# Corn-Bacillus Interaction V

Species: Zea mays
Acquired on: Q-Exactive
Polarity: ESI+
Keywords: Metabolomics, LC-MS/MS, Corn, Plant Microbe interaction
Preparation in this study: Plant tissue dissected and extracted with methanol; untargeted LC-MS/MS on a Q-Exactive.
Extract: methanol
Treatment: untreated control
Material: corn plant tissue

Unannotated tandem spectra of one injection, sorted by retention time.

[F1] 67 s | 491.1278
156.0789:24 157.1882:21 160.0377:138 161.0215:133 163.0414:22 188.0722:28 231.2579:22 248.0573:80 284.0935:35 294.0790:100 295.0815:23 298.0731:27 300.0905:31 311.0716:32 312.0858:133 329.1204:22 330.1002:85 331.1013:21 340.0431:54 340.0799:999 341.0827:202 342.0950:20 368.0740:176 369.0832:30 372.1089:24 385.1092:90 386.0849:155 400.1062:28 403.1184:87 417.1284:141 418.1114:681 419.1156:176 441.0969:69 459.1072:25 473.1240:28 491.1262:284

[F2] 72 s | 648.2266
109.0293:189 127.0399:104 138.0552:682 150.0570:72 152.0720:128 166.0503:999 167.0555:97 178.0527:101 194.0475:76 196.0636:639 203.0725:70 208.0640:348 224.0593:499 226.0719:76 238.0738:212 258.0765:378 259.0842:73 271.0762:269 276.0902:96 290.1068:290 299.0708:107 313.0869:209 314.0681:81 318.1012:94 327.0667:255 331.0970:306 346.0959:110 359.0944:287 360.0944:69 363.1211:99 387.0840:487 388.0930:79 405.0948:521 406.0993:96 419.1174:297 507.1685:112

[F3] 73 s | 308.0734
75.8875:32 84.0452:23 84.0816:43 84.9609:138 85.0291:38 97.9577:22 100.0051:25 100.1121:999 120.0824:236 121.0661:33 126.1367:27 128.9247:24 143.0317:719 147.0452:105 150.0572:28 160.0382:58 166.0515:49 191.1210:116 209.0418:28 215.1436:34 266.0658:34 267.0060:31 268.0164:113 272.1539:138 275.2030:34 290.1614:47 291.0896:30

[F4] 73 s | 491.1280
156.0782:24 160.0373:182 161.0235:66 174.8109:19 193.0494:20 230.1418:26 248.0560:74 251.8002:21 272.0952:21 294.0728:144 295.0814:31 298.0696:22 307.0750:18 311.0697:59 312.0856:113 324.0887:22 325.0821:21 330.0991:36 340.0429:50 340.0795:999 341.0826:228 342.0970:19 353.0782:28 368.0741:162 369.0823:36 385.1079:81 386.0935:136 400.1065:23 403.1190:83 417.1282:181 418.1113:777 419.1146:207 441.0980:94 442.0998:31 459.1098:24 491.1266:259

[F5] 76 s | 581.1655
78.0995:39 97.0294:41 106.8520:45 109.0293:48 110.0610:87 127.0407:235 138.0554:431 152.0718:86 154.0518:45 166.0501:999 167.0551:56 194.0466:61 202.0690:39 208.0634:184 230.0834:87 258.0791:132 290.1026:42 299.0696:50 302.7195:42 303.1000:64 331.0980:54 434.0508:45 495.1006:48 531.1892:40

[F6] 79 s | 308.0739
84.0817:66 84.9599:227 86.0970:56 120.0822:278 121.1024:38 143.0318:767 144.0675:42 147.0451:65 151.0522:55 160.0395:178 166.0513:48 191.1208:60 199.0388:75 244.9998:33 266.0677:51 267.0059:46 268.0123:96 286.0273:60 290.1175:46 304.2332:32 308.0736:999

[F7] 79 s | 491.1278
138.0566:47 156.0778:121 160.0392:239 161.0212:315 163.0404:71 166.0516:76 188.1124:39 230.1424:41 240.0629:39 248.0552:62 268.9283:44 308.0567:49 312.0875:55 325.0864:55 330.1346:165 340.0801:273 342.1010:174 353.0804:168 368.0784:80 381.0767:50 385.1086:89 386.0930:52 403.1164:146 413.1043:92 418.1113:999 419.1221:267 441.0929:342 442.1024:52 491.1258:625

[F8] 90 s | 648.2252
110.0613:54 127.0400:68 136.0408:135 138.0567:324 152.0728:137 154.0511:65 166.0501:999 178.0523:80 194.0476:108 196.0606:624 208.0641:334 210.0413:97 224.0558:529 230.0840:71 238.0749:313 250.2345:65 258.0804:296 260.1918:58 271.0752:58 290.1054:116 299.0709:130 304.0848:83 314.0671:101 317.0845:70 322.9829:76 327.0311:67 327.0648:76 331.0955:112 346.0973:144 359.0925:109 378.1235:77 387.0884:385 405.0928:400 419.1111:568 420.1173:120 424.7495:66

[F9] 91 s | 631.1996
136.0404:86 138.0552:586 139.0405:85 140.0351:56 152.0723:104 163.0414:94 166.0501:999 167.0549:70 168.0676:76 194.0464:98 196.0607:379 203.0722:67 208.0464:67 208.0606:357 224.0557:411 226.0741:71 230.0844:115 238.0748:300 258.0800:251 271.0729:129 276.0883:80 286.0751:194 290.1059:85 299.0693:59 303.1024:75 313.0874:62 314.0675:52 317.0820:93 327.0654:99 331.0978:104 332.0803:77 359.0942:221 387.0883:199 405.1006:247 419.1157:283 420.1213:64

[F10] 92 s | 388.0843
86.0965:12 89.0396:13 110.0605:18 117.0333:15 135.0442:44 138.0550:72 145.0287:60 163.0392:999 164.0426:113 166.0501:138 167.0541:15 171.0113:31 255.0215:10

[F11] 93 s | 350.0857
84.0456:29 84.0816:45 84.9607:24 86.0971:41 90.9772:72 110.0609:33 120.0819:42 136.0773:93 138.0565:46 139.0406:90 162.0566:21 163.0413:45 166.0519:43 185.0449:150 188.0321:999 189.0373:48 204.1051:22 207.1160:85 208.0638:29 240.0193:23 306.1180:23 344.6563:24 350.0849:193

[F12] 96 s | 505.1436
86.0968:31 160.0392:309 163.0413:446 166.0516:76 192.0663:45 240.0353:64 248.0565:48 252.9836:34 303.9550:34 308.0550:45 310.0728:49 312.0872:43 321.0882:47 322.0744:148 323.0784:59 329.1154:108 335.0679:51 340.0786:228 341.0871:52 347.1275:31 349.0837:119 367.0892:392 368.0956:51 394.0945:55 395.0919:43 409.1106:63 417.1359:147 423.0846:99 424.0921:51 427.1189:140 437.1035:143 455.1057:999 456.1097:410 457.1171:46 473.1255:124 505.1435:936

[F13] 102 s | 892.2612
160.0370:47 163.0391:69 188.0320:12 216.0267:11 217.0684:43 245.0631:382 246.0666:40 410.1060:999 411.1092:188 412.1126:21 856.4416:10

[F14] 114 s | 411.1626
84.0453:23 84.0816:25 85.0292:56 86.0975:65 97.0292:19 120.0822:36 123.9767:16 127.0404:20 130.0518:17 130.0882:18 138.0566:32 145.1909:20 147.0443:183 150.0564:24 152.0729:74 166.0523:74 184.9788:84 185.0747:20 194.0473:30 198.0933:17 201.1264:15 202.9898:83 203.0528:570 204.0594:18 208.0634:34 231.1034:71 239.0266:199 240.0226:26 257.0374:101 323.0467:16 329.1557:58 349.0279:20 411.1620:999

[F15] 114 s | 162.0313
79.0545:15 80.0497:146 80.9453:156 84.9599:111 89.0385:39 98.9556:51 102.9700:32 103.0543:34 107.0172:50 107.0492:24 108.0444:18 114.9710:19 115.9703:38 116.0223:195 116.9663:379 117.0337:69 118.0235:42 119.0396:21 120.9808:16 122.0600:21 125.0276:26 127.0286:92 131.0493:115 135.0442:220 136.0396:96 137.0276:19 137.9865:27 138.9861:77 139.9823:999 140.0299:33 140.9821:43 145.0286:140 147.0440:17 150.0312:17

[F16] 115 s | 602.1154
112.9913:21 119.0493:41 131.0018:46 132.9809:21 147.0442:419 148.0476:71 149.0143:30 150.9915:59 158.9968:44 160.0372:62 169.0041:25 169.0261:156 177.0072:62 187.0289:19 188.0320:17 190.9863:18 207.0209:23 208.9971:16 216.0269:36 220.9994:19 221.0157:21 231.0114:330 232.0148:23 239.0236:51 248.0530:999 249.0561:120 257.0328:22 264.9867:72 282.9970:31 287.0543:38 294.0334:18 377.0481:166 378.0514:27 436.9886:24 454.9992:69 456.0010:29

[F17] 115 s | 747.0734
91.0543:29 119.0493:85 131.0017:31 147.0443:999 148.0476:105 150.9916:31 158.9969:71 177.0072:76 178.0502:27 184.9759:26 194.0480:19 202.9888:37 203.0046:26 221.0138:75 239.0232:224 240.0303:25 257.0334:107 264.9868:53 277.0392:24 279.0216:35 282.9963:23 287.0229:42 295.0498:38 297.0272:70 299.0585:19 305.0333:40 313.0018:23 323.0442:40 331.0144:23 349.0310:22 367.0432:22 375.0032:38 393.0122:64 411.0245:81 429.0350:56 455.0005:36

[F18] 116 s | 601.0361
86.0966:151 112.9909:85 119.0493:119 131.0018:118 132.9809:65 147.0443:999 148.0476:103 149.0123:85 150.9916:166 158.9967:126 160.0375:57 166.0501:90 169.0262:131 177.0072:153 178.0501:202 179.0535:45 196.0604:70 202.9862:65 207.0179:56 208.9972:48 219.0179:43 220.9942:72 221.0131:53 231.0116:260 239.0240:155 245.1859:88 248.0531:871 249.0555:46 257.0335:70 264.9867:230 282.9972:84 297.0278:54 377.0472:106 436.9876:100 454.9983:280 456.0022:55

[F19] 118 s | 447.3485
86.0967:42 138.0566:14 153.0565:17 166.0354:14 166.0502:83 173.1311:13 180.0683:21 181.0373:26 194.0293:11 194.0450:66 196.0607:160 197.0382:32 197.0950:15 201.1269:14 224.0557:243 225.0634:20 242.0659:53 269.0586:35 287.0548:999 301.0909:25

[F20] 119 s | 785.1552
84.9598:206 166.0499:114 176.0319:330 185.0423:999 194.0132:140 212.0269:106 224.0234:115 226.0387:137 228.0188:184 240.0180:481 252.0182:175 254.0336:521 258.0289:311 262.0020:265 268.0136:128 270.0284:469 272.0443:381 277.9969:189 280.0126:455 282.0281:313 292.0137:131 294.0286:797 299.0546:170 310.0258:99 312.0387:485 352.0406:97 369.0392:129 372.0723:337 387.0517:217 411.0526:114 412.0804:235 427.0471:115 429.0611:295 485.0508:526 486.0540:110 503.0598:154

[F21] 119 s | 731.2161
85.0294:12 124.0395:37 138.0568:11 150.0551:93 151.0605:11 166.0500:175 167.0536:15 178.0500:999 179.0534:104 194.0450:215 195.0515:28 196.0606:249 197.0643:30 198.0427:11 212.0556:79 213.0622:12 447.3457:16

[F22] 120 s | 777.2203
85.0285:21 95.0492:31 110.0601:45 122.0601:27 123.0441:50 125.0598:17 136.0394:11 137.0473:57 138.0553:42 151.0265:11 153.0420:10 153.0545:60 164.0342:20 165.0423:11 166.0138:15 166.0500:916 167.0535:85 168.0663:21 179.0576:20 181.0370:124 182.0404:12 194.0449:999 195.0484:112 196.0605:610 197.0639:63 212.0554:355 213.0589:41 224.0555:937 225.0594:122 226.0614:10 242.0659:202 243.0691:22 447.3478:16

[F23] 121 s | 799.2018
95.0105:14 96.0184:12 97.0257:12 113.0212:17 127.0367:15 141.0524:17 157.0476:16 166.0500:36 169.0472:28 185.0422:889 186.0457:56 190.0470:22 191.0554:152 192.0595:16 194.0441:14 202.0474:11 203.0527:175 209.9848:33 217.0342:16 218.0424:31 231.0477:490 232.0512:42 239.9961:16 246.0368:33 249.9789:13 266.9819:24 291.9877:12 396.0902:146 397.0949:30 409.0981:31 426.1009:999 427.0195:11 427.1042:198 428.1087:24 477.0717:20 495.0834:33

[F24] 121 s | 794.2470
85.0285:33 97.0285:15 123.0441:17 127.0391:12 137.0473:29 138.0553:11 153.0544:45 164.0341:15 166.0500:183 167.0534:13 168.0658:18 181.0370:107 194.0449:192 195.0487:20 196.0605:587 197.0639:62 212.0554:122 213.0591:13 224.0555:999 225.0594:130 242.0659:548 243.0691:62 447.3470:20

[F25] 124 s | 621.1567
137.0236:39 138.0565:19 147.0459:22 161.0472:18 166.0502:39 177.0571:25 185.0194:36 185.0423:999 186.0459:64 188.0334:17 194.0447:71 195.0508:14 201.0097:19 203.0527:157 216.0269:40 219.0214:22 231.0477:598 232.0508:49 287.0547:645 288.0582:125 329.0652:28 356.1135:31 357.0640:16 371.0715:29 374.1310:19 379.0872:43 396.0906:704 397.0937:135

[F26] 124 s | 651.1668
112.0769:14 138.0566:37 141.0543:17 145.0296:18 147.0453:14 157.0496:15 166.0500:115 167.0551:14 169.0491:19 177.0573:83 185.0423:861 186.0456:67 190.0486:26 191.0556:183 203.0525:180 209.9852:70 218.0464:46 231.0268:29 231.0478:427 232.0544:40 234.9936:37 237.9834:14 239.9980:31 246.0399:24 249.9819:22 255.9929:19 266.9859:15 282.0323:19 291.9902:78 310.0042:16 319.9916:19 409.1072:35 426.0481:43 426.1012:999 427.1046:202 428.1143:16

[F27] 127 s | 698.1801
84.9604:39 110.0605:30 137.0245:34 138.0567:38 147.0456:77 150.0565:35 160.0393:266 161.0234:138 166.0526:235 177.0560:34 194.0153:54 194.0474:96 210.0166:94 212.0254:46 214.0182:132 216.0292:42 232.0301:38 240.0182:599 248.0530:999 249.0607:146 258.0286:443 270.0309:41 287.0605:57 295.0268:52 323.0227:46 353.0782:49 360.0446:97 372.0759:56 385.1020:271 386.1084:50 387.0553:77 405.0696:34 415.0534:45 441.0907:163 473.1172:867 474.1222:205

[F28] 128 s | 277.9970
84.9599:999 85.9634:12 86.0966:136 102.9704:163 120.9810:45 147.0807:11 166.0864:12 192.0634:16 194.0128:15 212.0234:11 220.0587:17 240.0183:33 248.0531:38 258.0287:22 268.0124:18 277.9970:54

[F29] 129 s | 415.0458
84.9599:999 86.0965:44 102.9704:175 120.9809:49 123.1169:76 159.0655:59 167.0013:30 185.0122:49 194.0126:92 197.0122:30 212.0233:62 214.0152:40 215.0227:91 216.1234:240 222.0070:31 222.9919:197 224.0235:61 228.0183:53 240.0181:471 241.0022:238 241.0239:59 242.0334:80 250.0018:64 254.1392:34 258.0285:321 259.0339:33 268.0128:577 269.0166:86 277.9972:38 286.0231:227 296.0072:45 357.0526:36 369.0397:63 387.0507:96 405.0613:36 415.0453:112

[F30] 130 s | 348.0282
90.9477:72 95.0492:74 99.9481:54 113.9638:56 123.0442:43 128.9633:92 136.0394:61 151.9794:150 155.9743:46 164.0344:108 169.9900:47 181.9900:350 200.0006:53 209.9850:999 210.9879:122 212.0013:132 212.9852:120 221.9851:197 225.9798:101 227.9956:44 230.9953:68 237.9797:226 239.9962:362 240.9983:54 243.9736:93 255.9902:367 256.9927:47 265.9745:350 266.9778:50 270.0289:45 283.9847:99 285.9854:97 307.0006:198 308.0033:46 325.0117:108 327.0123:50
